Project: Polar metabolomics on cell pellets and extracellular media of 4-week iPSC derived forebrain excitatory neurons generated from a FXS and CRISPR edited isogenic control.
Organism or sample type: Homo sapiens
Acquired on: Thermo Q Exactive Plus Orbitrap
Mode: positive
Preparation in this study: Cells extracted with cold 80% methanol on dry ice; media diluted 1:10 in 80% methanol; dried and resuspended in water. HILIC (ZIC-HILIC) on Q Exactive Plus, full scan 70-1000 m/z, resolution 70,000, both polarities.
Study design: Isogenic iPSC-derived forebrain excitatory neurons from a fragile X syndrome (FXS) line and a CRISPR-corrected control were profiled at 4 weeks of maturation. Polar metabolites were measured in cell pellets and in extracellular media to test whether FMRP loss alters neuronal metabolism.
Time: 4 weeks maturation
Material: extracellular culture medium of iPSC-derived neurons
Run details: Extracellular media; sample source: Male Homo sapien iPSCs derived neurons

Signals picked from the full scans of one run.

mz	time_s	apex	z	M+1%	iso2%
200.128	26	3.0e4	-	-	-
192.077	26	2.7e4	-	-	-
336.311	26	2.7e4	-	-	-
130.155	28	1.0e5	-	-	-
130.166	28	7.9e4	-	-	-
200.165	28	2.6e4	-	-	-
96.064	28	2.6e4	-	-	-
244.191	28	2.5e4	-	-	-
121.102	28	2.2e4	-	-	-
105.034	29	3.1e4	-	-	-
131.165	31	5.9e4	-	-	-
123.117	31	3.6e4	-	-	-
161.071	31	2.8e4	-	-	-
134.118	32	3.9e4	-	-	-
686.201	32	3.0e4	-	-	-
183.088	32	2.5e4	-	-	-
253.216	32	2.5e4	-	-	-
192.102	35	3.5e4	-	-	-
155.093	35	3.4e4	-	-	-
222.149	35	3.2e4	-	-	-
85.040	37	3.4e4	-	-	-
225.123	37	3.0e4	-	-	-
182.081	37	2.8e4	-	-	-
140.959	37	2.5e4	-	-	-
228.123	38	3.9e4	-	-	-
178.109	38	3.1e4	-	-	-
196.133	38	3.1e4	-	-	-
177.077	38	2.7e4	-	-	-
400.887	39	4.5e4	-	-	-
125.096	39	3.3e4	-	-	-
96.056	39	3.2e4	-	-	-
376.306	39	3.1e4	-	-	-
123.081	39	3.0e4	-	-	-
285.124	39	2.3e4	-	-	-
213.233	41	5.9e4	-	-	-
76.040	41	3.1e4	-	-	-
145.076	41	3.0e4	-	-	-
211.108	41	2.7e4	-	-	-
371.101	41	2.5e4	-	-	-
834.238	42	3.0e4	-	-	-
213.094	42	2.5e4	-	-	-
105.045	45	1.2e5	-	-	-
154.073	45	3.0e4	-	-	-
167.090	45	2.7e4	-	-	-
189.123	47	2.9e4	-	-	-
291.243	47	2.8e4	-	-	-
103.132	47	2.5e4	-	-	-
380.337	47	2.5e4	-	-	-
190.134	47	2.1e4	-	-	-
664.457	48	3.4e4	-	-	-
105.034	48	3.3e4	-	-	-
392.288	48	2.7e4	-	-	-
168.123	48	2.7e4	-	-	-
97.992	48	2.4e4	-	-	-
322.910	50	3.9e4	-	-	-
980.276	50	3.7e4	-	-	-
290.124	50	2.8e4	-	-	-
150.027	50	2.6e4	-	-	-
337.296	51	5.4e4	-	-	-
129.139	51	2.7e4	-	-	-
394.353	51	2.6e4	-	-	-
117.091	53	3.4e4	-	-	-
209.154	54	3.6e4	-	-	-
239.212	54	3.4e4	-	-	-
332.280	54	3.4e4	-	-	-
283.166	54	3.3e4	-	-	-
210.149	54	2.7e4	-	-	-
115.076	54	2.5e4	-	-	-
126.078	54	2.2e4	-	-	-
89.060	57	3.2e4	-	-	-
153.091	58	3.0e4	-	-	-
200.165	58	2.9e4	-	-	-
161.092	58	2.9e4	-	-	-
76.040	61	3.2e4	-	-	-
314.269	61	2.6e4	-	-	-
232.181	63	3.4e4	-	-	-
159.077	63	2.5e4	-	-	-
198.186	64	2.1e4	-	-	-
94.046	66	3.8e4	-	-	-
265.155	66	2.5e4	-	-	-
72.081	67	5.3e5	-	-	-
174.149	70	3.4e4	-	-	-
172.146	70	3.0e4	-	-	-
981.277	70	3.0e4	-	-	-
208.133	72	4.4e4	-	-	-
205.086	72	3.6e4	-	-	-
182.118	72	3.6e4	-	-	-
848.768	72	3.4e4	-	-	-
111.044	72	3.2e4	-	-	-
291.243	72	3.1e4	-	-	-
438.379	72	3.0e4	-	-	-
144.113	72	2.7e4	-	-	-
125.060	72	2.5e4	-	-	-
107.061	73	2.8e5	-	-	-
74.072	73	1.1e5	-	-	-
160.902	73	5.9e4	-	-	-
73.085	73	4.9e4	-	-	-
171.138	73	4.1e4	-	-	-
222.149	73	4.0e4	-	-	-
206.154	73	3.8e4	-	-	-
129.055	73	3.7e4	-	-	-
253.191	73	2.6e4	-	-	-
209.165	74	3.9e4	-	-	-
238.200	76	1.4e5	-	-	-
209.154	76	3.8e4	-	-	-
173.165	76	3.8e4	-	-	-
326.280	76	3.8e4	-	-	-
223.169	76	3.1e4	-	-	-
158.118	77	3.1e5	-	-	-
199.217	77	2.0e5	1	16	-
280.121	77	1.8e5	-	-	-
339.312	77	1.7e5	-	-	-
182.191	77	1.3e5	-	-	-
170.129	77	4.7e4	-	-	-
162.076	77	4.0e4	-	-	-
211.108	77	3.9e4	-	-	-
147.113	79	7.2e5	-	-	-
204.124	79	5.5e4	-	-	-
122.060	79	4.6e4	-	-	-
306.072	79	4.3e4	-	-	-
254.175	79	4.0e4	-	-	-
200.093	79	3.1e4	-	-	-
105.034	80	4.5e4	-	-	-
214.217	80	4.4e4	-	-	-
353.207	80	4.2e4	-	-	-
105.070	80	4.0e4	-	-	-
168.066	80	4.0e4	-	-	-
96.064	80	3.5e4	-	-	-
74.099	80	3.2e4	-	-	-
211.144	80	3.0e4	-	-	-
213.094	80	2.7e4	-	-	-
198.149	82	4.0e5	1	11	-
214.144	82	2.4e5	-	-	-
114.128	82	2.1e5	-	-	-
112.112	82	1.7e5	-	-	-
174.113	82	1.2e5	-	-	-
170.093	82	1.0e5	-	-	-
131.082	82	9.9e4	-	-	-
110.097	82	8.9e4	-	-	-
121.076	82	8.5e4	-	-	-
129.139	82	5.4e4	-	-	-
124.112	82	4.6e4	-	-	-
229.119	82	4.4e4	-	-	-
178.072	82	4.4e4	-	-	-
286.238	82	4.3e4	-	-	-
171.077	82	4.1e4	-	-	-
210.149	82	3.9e4	-	-	-
332.279	82	3.8e4	-	-	-
212.128	82	3.5e4	-	-	-
664.457	82	3.3e4	-	-	-
162.066	82	3.1e4	-	-	-
130.123	83	3.4e5	-	-	-
168.113	83	1.2e5	-	-	-
218.104	83	4.6e4	-	-	-
137.059	83	4.2e4	-	-	-
340.315	83	3.6e4	-	-	-
126.075	83	3.6e4	-	-	-
290.269	83	3.5e4	-	-	-
214.253	83	3.4e4	-	-	-
109.065	83	3.3e4	-	-	-
144.982	85	4.8e5	-	-	-
200.128	85	7.7e4	-	-	-
183.088	85	4.3e4	-	-	-
123.117	85	4.2e4	-	-	-
133.101	85	4.0e4	-	-	-
322.910	85	3.3e4	-	-	-
178.086	85	3.2e4	-	-	-
246.134	85	3.2e4	-	-	-
112.040	86	4.3e4	-	-	-
159.077	86	4.1e4	-	-	-
169.134	87	8.4e4	-	-	-
180.113	87	6.8e4	-	-	-
192.102	87	4.1e4	-	-	-
376.306	87	4.0e4	-	-	-
252.159	87	3.9e4	-	-	-
232.170	87	3.5e4	-	-	-
167.107	89	4.4e4	-	-	-
117.091	89	4.2e4	-	-	-
161.092	89	3.9e4	-	-	-
194.093	89	3.6e4	-	-	-
130.061	89	3.5e4	-	-	-
112.051	90	1.8e5	-	-	-
105.045	90	1.2e5	-	-	-
183.102	90	3.2e4	-	-	-
209.165	90	3.0e4	-	-	-
279.102	90	2.7e4	-	-	-
129.055	92	4.3e4	-	-	-
156.991	92	4.3e4	-	-	-
186.149	92	4.2e4	-	-	-
265.155	92	3.9e4	-	-	-
107.086	92	3.9e4	-	-	-
97.065	92	3.4e4	-	-	-
182.093	93	9.1e4	-	-	-
151.062	93	4.4e4	-	-	-
170.129	93	4.0e4	-	-	-
124.051	93	3.6e4	-	-	-
119.061	93	3.3e4	-	-	-
392.288	93	2.8e4	-	-	-
166.123	95	4.5e4	-	-	-
146.060	95	3.3e4	-	-	-
